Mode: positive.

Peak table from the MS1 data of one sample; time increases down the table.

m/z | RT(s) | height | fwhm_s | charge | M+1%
175.080 | 312 | 1.1e1 | 3 | - | -
578.146 | 312 | 1.9e1 | 3 | - | -
505.194 | 312 | 1.0e1 | 3 | - | -
937.285 | 312 | 9.1e0 | 4 | - | -
433.133 | 313 | 1.4e1 | 4 | - | -
114.975 | 313 | 1.1e1 | 6 | - | -
207.072 | 314 | 8.8e0 | 4 | - | -
579.149 | 314 | 3.5e1 | 3 | - | -
143.044 | 314 | 9.1e0 | 4 | - | -
154.990 | 315 | 1.4e1 | 4 | - | -
112.018 | 315 | 1.9e1 | 4 | - | -
169.984 | 316 | 1.6e1 | 5 | - | -
985.279 | 318 | 3.7e1 | 3 | - | -
112.020 | 318 | 2.0e1 | 5 | - | -
114.972 | 318 | 1.2e1 | 3 | - | -
143.968 | 319 | 9.0e0 | 4 | - | -
172.000 | 319 | 1.4e1 | 13 | - | -
191.151 | 321 | 2.5e1 | 4 | - | -
846.231 | 321 | 1.0e1 | 3 | - | -
667.182 | 321 | 1.1e1 | 4 | - | -
130.018 | 322 | 1.3e1 | 7 | - | -
102.013 | 322 | 8.3e0 | 3 | - | -
653.185 | 323 | 5.0e1 | 3 | - | -
111.988 | 323 | 1.8e1 | 8 | - | -
177.068 | 323 | 8.9e0 | 4 | - | -
117.936 | 323 | 8.1e0 | 5 | - | -
846.219 | 324 | 1.3e1 | 4 | - | -
110.023 | 324 | 1.1e1 | 6 | - | -
845.203 | 324 | 2.8e1 | 4 | - | -
115.971 | 324 | 1.9e1 | 13 | - | -
486.256 | 324 | 1.2e1 | 3 | - | -
139.027 | 324 | 1.0e1 | 9 | - | -
186.960 | 325 | 4.1e1 | 9 | - | -
110.018 | 326 | 1.8e1 | 5 | - | -
111.985 | 326 | 1.5e1 | 3 | - | -
111.522 | 326 | 9.1e0 | 4 | - | -
100.512 | 326 | 1.3e1 | 13 | - | -
156.972 | 327 | 1.3e1 | 7 | - | -
159.973 | 327 | 1.2e1 | 4 | - | -
155.001 | 327 | 9.1e0 | 5 | - | -
